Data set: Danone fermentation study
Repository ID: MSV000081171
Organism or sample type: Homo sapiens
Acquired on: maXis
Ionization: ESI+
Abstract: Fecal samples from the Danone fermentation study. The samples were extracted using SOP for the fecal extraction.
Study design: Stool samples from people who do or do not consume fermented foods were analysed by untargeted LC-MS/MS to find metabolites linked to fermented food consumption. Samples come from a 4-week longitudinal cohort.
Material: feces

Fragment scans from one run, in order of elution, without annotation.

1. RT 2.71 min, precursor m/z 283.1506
98.986/83
123.041/712
124.051/118
149.061/177
156.014/97
167.068/223
181.049/218
182.052/167
196.098/132
196.164/89
208.094/89
219.021/118
225.108/218
226.109/94
237.034/86
251.126/282
255.063/86
283.151/1000

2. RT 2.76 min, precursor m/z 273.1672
125.090/45
135.122/53
161.058/51
165.059/53
169.120/70
173.124/64
188.079/51
191.073/72
195.043/51
210.186/53
215.150/47
215.972/66
226.108/70
238.042/91
253.113/62
258.253/68
259.087/55
273.167/1000

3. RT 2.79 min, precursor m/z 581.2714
265.140/59
267.156/1000
268.157/139
337.104/209
338.107/59
523.271/64

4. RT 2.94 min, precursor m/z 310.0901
132.084/468
151.049/405
183.052/392
199.109/418
200.871/620
203.144/734
209.051/481
211.094/481
216.992/430
236.070/557
245.040/582
249.067/544
250.016/392
265.261/430
283.018/430
301.139/544
308.147/760
310.087/1000

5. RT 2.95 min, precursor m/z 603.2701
209.049/53
227.059/182
245.070/395
263.081/470
264.085/44
415.165/1000
416.168/205
417.166/43

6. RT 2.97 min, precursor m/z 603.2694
227.059/139
245.070/319
263.078/345
264.082/72
337.105/60
415.163/1000
416.169/145
417.173/40
433.184/80

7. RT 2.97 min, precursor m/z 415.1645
149.062/139
171.032/101
201.043/70
207.060/66
209.050/151
227.057/113
235.107/87
243.046/72
245.070/785
246.075/173
263.080/1000
271.094/91
281.093/74
317.082/85
317.128/93
391.071/72
395.218/83
415.165/640

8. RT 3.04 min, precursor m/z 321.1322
105.030/55
107.046/40
152.065/40
194.077/44
195.107/51
205.104/51
208.084/48
213.043/51
230.089/43
230.121/44
277.064/40
279.073/49
285.145/43
302.145/44
305.069/41
319.147/52
319.189/41
321.129/1000

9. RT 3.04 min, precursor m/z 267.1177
123.078/349
137.096/349
147.117/358
160.113/340
166.905/376
199.026/385
205.079/505
207.094/477
207.121/413
213.087/440
219.047/340
224.123/385
225.040/340
249.109/541
249.147/578
259.208/349
265.134/431
267.119/1000

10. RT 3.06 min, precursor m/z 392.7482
89.060/1000
105.037/74
124.076/111
133.085/537
144.077/223
155.068/71
155.102/105
166.092/220
177.110/408
184.126/67
188.103/151
199.127/211
221.138/203
232.121/73
373.721/78
375.199/87
384.734/87
391.204/211

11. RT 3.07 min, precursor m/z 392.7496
80.051/104
89.059/1000
124.080/107
133.087/110
144.077/120
155.098/196
166.089/153
167.073/110
168.100/123
177.113/307
221.093/104
238.817/141
239.060/190
252.085/104
266.196/163
283.083/104
283.110/104
391.168/120

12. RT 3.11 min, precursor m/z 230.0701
105.033/604
106.037/60
145.017/29
149.059/199
150.063/124
160.991/77
163.027/62
179.001/123
181.039/98
197.012/258
207.056/43
212.101/32
215.022/341
216.026/55
225.064/76
230.070/1000

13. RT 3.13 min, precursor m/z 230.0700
105.033/558
106.036/70
149.059/189
150.063/155
160.992/60
163.029/69
179.001/155
181.039/37
197.012/227
198.018/25
207.055/79
212.100/28
215.022/324
216.027/34
225.065/80
230.070/1000

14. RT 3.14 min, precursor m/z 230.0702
77.039/23
105.033/536
106.037/63
145.016/42
149.060/150
150.063/119
160.990/54
163.027/45
179.002/117
181.037/64
197.013/215
207.054/73
212.099/26
215.023/315
216.025/39
225.064/51
230.071/1000

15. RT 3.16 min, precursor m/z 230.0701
105.033/658
106.036/114
145.017/43
149.060/227
150.064/99
160.990/70
163.027/91
179.001/173
181.040/77
197.013/312
198.017/54
207.052/112
212.098/70
215.024/363
216.026/36
225.063/62
230.070/1000

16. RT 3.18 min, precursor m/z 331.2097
105.031/35
149.060/462
150.063/24
230.071/116
329.195/78
331.209/1000

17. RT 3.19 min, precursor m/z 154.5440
77.040/49
81.070/85
100.993/77
101.064/72
103.955/51
105.032/1000
107.041/67
111.078/67
131.950/41
134.029/77
143.034/56
145.017/215
152.020/90
152.048/62
152.056/90

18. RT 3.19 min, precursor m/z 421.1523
105.033/86
149.059/1000
150.062/75
211.096/647
212.098/67
229.075/80
247.084/108
421.153/182

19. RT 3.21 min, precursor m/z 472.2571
89.059/77
133.084/49
144.075/56
166.092/44
177.111/48
188.101/77
210.114/50
232.132/74
233.078/57
254.142/42
261.111/76
263.123/43
265.138/31
461.267/102
461.771/32
469.249/160
469.753/130
472.257/1000

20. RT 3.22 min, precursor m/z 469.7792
89.059/1000
131.084/155
133.084/352
166.090/392
177.113/207
188.099/199
207.069/147
221.139/161
233.076/144
261.108/240
265.163/210
277.094/150
320.189/155
450.261/185
461.271/395
461.769/251
462.265/169
467.238/180

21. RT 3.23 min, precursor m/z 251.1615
93.064/18
113.059/29
129.053/15
131.083/19
133.101/22
137.057/18
165.095/19
179.123/18
195.102/17
215.024/21
215.070/17
222.084/19
233.075/17
234.162/20
235.133/18
235.156/24
241.758/29
251.161/1000

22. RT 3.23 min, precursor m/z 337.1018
88.054/9
93.070/8
95.048/10
105.030/16
160.990/8
174.859/8
197.010/15
203.053/8
207.057/13
215.019/26
216.024/9
225.066/10
230.069/131
236.071/9
277.081/12
319.181/9
335.182/61
337.105/1000

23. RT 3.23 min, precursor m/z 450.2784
89.060/652
101.056/90
102.070/85
124.080/193
133.086/1000
155.080/100
155.099/268
161.064/125
163.022/88
168.105/93
177.113/220
199.128/380
210.071/88
233.077/337
277.107/88
283.028/102
283.092/97
348.117/97

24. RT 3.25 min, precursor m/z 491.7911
87.045/225
89.061/853
133.085/1000
144.078/208
166.090/368
177.112/453
188.109/293
197.011/213
207.053/145
210.117/322
232.129/238
233.081/204
254.143/240
283.176/185
480.794/145
483.285/457
483.774/318
491.795/324

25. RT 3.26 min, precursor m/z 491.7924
89.060/1000
102.069/253
133.085/760
144.079/306
177.114/703
219.125/293
233.075/489
254.144/559
263.084/210
264.170/210
265.161/262
267.049/262
276.155/349
277.090/306
334.075/231
472.290/472
483.283/650
483.783/528

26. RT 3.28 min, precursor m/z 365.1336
109.064/21
115.037/19
138.046/27
143.109/15
149.057/36
193.055/17
197.013/25
197.127/16
231.126/17
233.073/19
243.092/26
251.132/39
252.133/28
261.047/15
293.138/17
299.046/21
309.172/19
365.137/1000

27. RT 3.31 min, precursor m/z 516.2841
89.060/40
109.100/107
127.039/75
133.085/89
135.118/177
145.048/57
151.148/48
175.148/123
193.157/258
210.114/41
211.169/1000
212.171/66
232.127/49
254.142/46
289.092/41
513.274/124
513.781/77
516.285/788

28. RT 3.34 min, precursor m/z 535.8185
87.047/158
89.060/1000
102.067/117
133.085/570
144.079/148
166.089/251
177.113/327
188.104/403
210.120/284
221.142/210
232.131/200
254.144/249
276.164/158
281.089/144
325.126/140
527.300/648
527.807/183
533.848/121

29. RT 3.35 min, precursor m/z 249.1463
118.068/41
118.107/47
129.016/32
129.052/125
149.070/24
165.089/28
170.118/27
172.993/34
179.039/31
191.096/27
196.112/32
212.046/31
215.024/59
215.105/32
219.057/42
233.096/59
242.086/34
249.144/1000

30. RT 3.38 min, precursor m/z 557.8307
89.059/585
133.087/757
134.085/140
144.077/367
177.111/504
181.047/173
188.104/173
199.123/131
232.132/203
254.140/158
546.830/162
549.319/1000
549.781/144
549.827/741
550.318/272
555.343/162
556.201/151
557.826/518

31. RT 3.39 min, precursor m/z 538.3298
85.986/99
87.042/155
89.060/985
119.099/95
124.080/158
133.085/1000
155.099/413
177.112/774
199.133/126
210.120/134
221.138/311
243.154/114
309.198/102
325.141/119
435.233/99
528.291/102
535.285/151
536.306/114

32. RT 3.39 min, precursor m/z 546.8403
89.059/60
133.085/42
177.112/44
233.080/126
337.104/1000
338.110/139
544.802/59

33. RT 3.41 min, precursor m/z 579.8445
89.060/384
133.085/656
144.077/239
166.090/117
177.113/356
188.103/220
221.139/174
232.128/187
265.141/176
267.159/147
337.101/237
367.148/130
371.106/130
397.245/145
568.861/195
571.336/260
571.830/384
579.841/1000

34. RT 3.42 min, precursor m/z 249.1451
105.029/73
107.048/51
111.079/47
117.057/51
119.090/53
125.091/42
129.048/40
149.983/36
164.063/56
178.994/45
197.007/53
211.061/51
215.023/98
222.109/76
230.121/45
230.155/45
231.136/118
249.146/1000

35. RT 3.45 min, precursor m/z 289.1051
137.097/117
163.025/56
183.093/44
185.066/52
190.995/48
195.087/68
201.126/42
209.074/66
229.121/58
231.071/147
248.086/40
255.156/66
271.158/44
274.201/58
275.203/40
278.152/58
285.104/46
289.106/1000

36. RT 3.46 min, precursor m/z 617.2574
89.059/361
133.085/282
166.089/118
177.111/119
188.104/142
210.113/107
221.138/59
232.127/93
241.136/48
254.137/72
298.159/58
366.150/47
373.172/55
614.264/78
614.314/48
615.281/55
615.351/68
617.261/1000

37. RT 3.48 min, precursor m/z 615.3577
89.060/1000
133.084/739
153.054/170
177.114/656
188.102/405
199.123/186
210.120/155
221.140/269
232.130/331
254.141/158
283.176/176
303.120/371
337.103/176
365.144/362
366.146/223
611.839/272
612.337/164
613.300/733

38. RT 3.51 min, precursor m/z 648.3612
89.058/55
133.087/91
149.059/53
337.104/1000
338.109/139
637.374/50
645.889/140
646.386/82
648.361/502

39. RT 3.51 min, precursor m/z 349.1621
80.022/49
97.100/53
107.046/49
117.007/57
127.111/49
160.994/55
161.060/51
163.022/55
235.065/51
235.127/53
237.077/51
241.126/72
257.095/86
257.131/113
283.026/51
287.090/55
305.165/64
349.160/1000

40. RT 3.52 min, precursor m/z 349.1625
85.066/120
105.032/142
149.058/236
171.106/97
179.017/152
198.080/104
200.090/142
226.083/110
241.096/123
248.084/117
255.113/178
257.145/100
283.105/133
285.124/191
301.096/113
308.121/159
324.209/107
349.163/1000

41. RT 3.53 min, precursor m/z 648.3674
89.060/137
133.085/140
177.114/65
199.125/57
221.141/69
337.105/1000
338.107/109
648.364/229

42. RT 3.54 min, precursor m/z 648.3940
87.043/44
89.061/67
133.086/94
177.112/70
221.140/52
265.161/51
335.186/42
337.105/1000
338.112/105
645.891/52

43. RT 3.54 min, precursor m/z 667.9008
89.059/619
125.061/310
133.086/516
177.114/284
196.086/426
200.043/226
210.111/258
254.139/374
306.149/226
333.200/252
337.100/348
351.170/316
367.883/232
404.738/258
659.908/303
663.276/239
665.930/342
667.902/1000

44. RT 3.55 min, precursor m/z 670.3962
89.057/359
90.065/86
133.087/1000
144.075/205
166.092/123
177.112/436
199.124/176
221.138/145
254.155/93
265.164/165
359.092/90
383.236/97
441.851/90
605.864/90
659.386/148
667.363/115
667.870/112
668.401/148

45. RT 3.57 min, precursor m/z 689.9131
81.036/170
89.059/542
133.086/271
155.099/170
157.099/248
177.111/289
184.080/197
210.117/188
215.019/229
252.124/234
285.058/220
315.197/202
346.251/179
449.252/179
681.897/239
687.436/381
687.929/261
689.915/1000

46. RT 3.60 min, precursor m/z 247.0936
101.099/55
123.075/50
123.105/60
126.099/50
126.901/50
149.010/48
152.031/48
161.129/82
195.088/58
206.998/70
211.125/79
212.144/89
216.095/79
217.087/50
219.103/55
230.136/53
234.098/70
247.095/1000

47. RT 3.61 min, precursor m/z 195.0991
105.031/55
112.048/60
130.982/83
134.029/45
135.038/88
137.097/70
151.050/73
152.015/83
153.050/78
163.026/57
170.975/75
176.099/50
184.076/75
190.961/43
192.027/65
195.100/1000

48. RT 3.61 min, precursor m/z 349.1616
105.033/83
119.019/38
163.072/49
184.117/34
197.008/37
235.106/44
247.087/65
248.065/45
249.118/44
257.099/50
261.107/73
263.100/45
285.073/49
294.188/38
331.133/47
333.199/51
347.110/52
349.161/1000

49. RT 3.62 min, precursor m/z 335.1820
131.001/40
147.117/42
149.059/209
150.063/129
152.012/44
209.105/39
211.108/40
220.105/36
221.242/44
225.063/39
229.073/40
280.196/46
285.042/48
289.092/44
324.651/40
333.172/139
333.209/70
335.185/1000

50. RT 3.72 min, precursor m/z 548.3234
233.077/130
337.104/1000
338.107/147
339.109/74

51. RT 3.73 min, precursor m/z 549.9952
89.059/133
133.085/108
146.092/42
166.088/51
177.115/42
221.134/53
233.079/142
337.103/1000
338.109/261

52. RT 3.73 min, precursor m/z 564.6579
89.061/90
133.086/98
159.160/42
166.089/44
188.108/81
210.124/43
251.132/40
251.164/104
318.174/41
335.180/79
337.103/1000
338.109/145
339.115/54
351.138/118
562.272/42

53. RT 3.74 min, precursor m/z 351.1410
102.070/104
105.034/97
109.063/97
131.083/157
142.977/80
183.095/187
203.100/100
235.083/94
239.107/117
240.870/100
248.151/97
252.124/80
268.129/84
299.083/84
333.200/167
349.164/307
349.197/545
351.146/1000

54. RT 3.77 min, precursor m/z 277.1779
95.087/83
97.064/98
111.082/83
116.988/83
136.932/74
154.923/98
169.036/77
172.952/95
178.090/71
179.121/71
191.062/83
195.048/83
199.139/80
209.063/95
227.096/74
231.937/110
248.156/80
277.175/1000

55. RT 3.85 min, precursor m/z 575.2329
261.109/321
262.112/57
337.057/42
337.105/1000
338.107/186
365.133/290
366.139/61

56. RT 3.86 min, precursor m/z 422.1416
105.033/830
125.097/623
148.053/566
149.057/1000
192.085/736
195.142/585
213.111/660
215.749/603
219.046/679
226.099/641
229.089/585
235.282/603
243.030/773
261.118/905
291.096/660
321.281/641
377.238/811
401.238/603

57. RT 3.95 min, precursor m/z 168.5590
95.047/60
105.033/1000
106.037/69
113.101/77
114.036/60
115.010/161
116.983/62
123.075/65
130.978/84
133.013/140
148.041/56
148.988/58
150.963/52
151.025/144
152.112/97
155.063/54
157.054/335
166.056/426

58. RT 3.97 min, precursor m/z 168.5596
105.033/1000
106.034/71
108.088/49
112.991/110
115.005/55
116.010/57
123.073/55
131.003/43
133.017/47
135.058/41
151.012/53
151.027/49
157.051/385
160.811/57
166.059/434

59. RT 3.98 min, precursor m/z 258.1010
105.033/174
117.089/47
145.068/37
160.990/60
163.075/183
164.078/144
179.002/197
191.058/38
197.012/355
197.083/258
206.089/134
209.067/49
215.023/498
216.027/70
233.033/36
239.128/28
240.130/33
258.102/1000

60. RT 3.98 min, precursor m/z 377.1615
179.000/47
197.011/88
215.023/71
258.102/1000
259.105/49
295.086/69
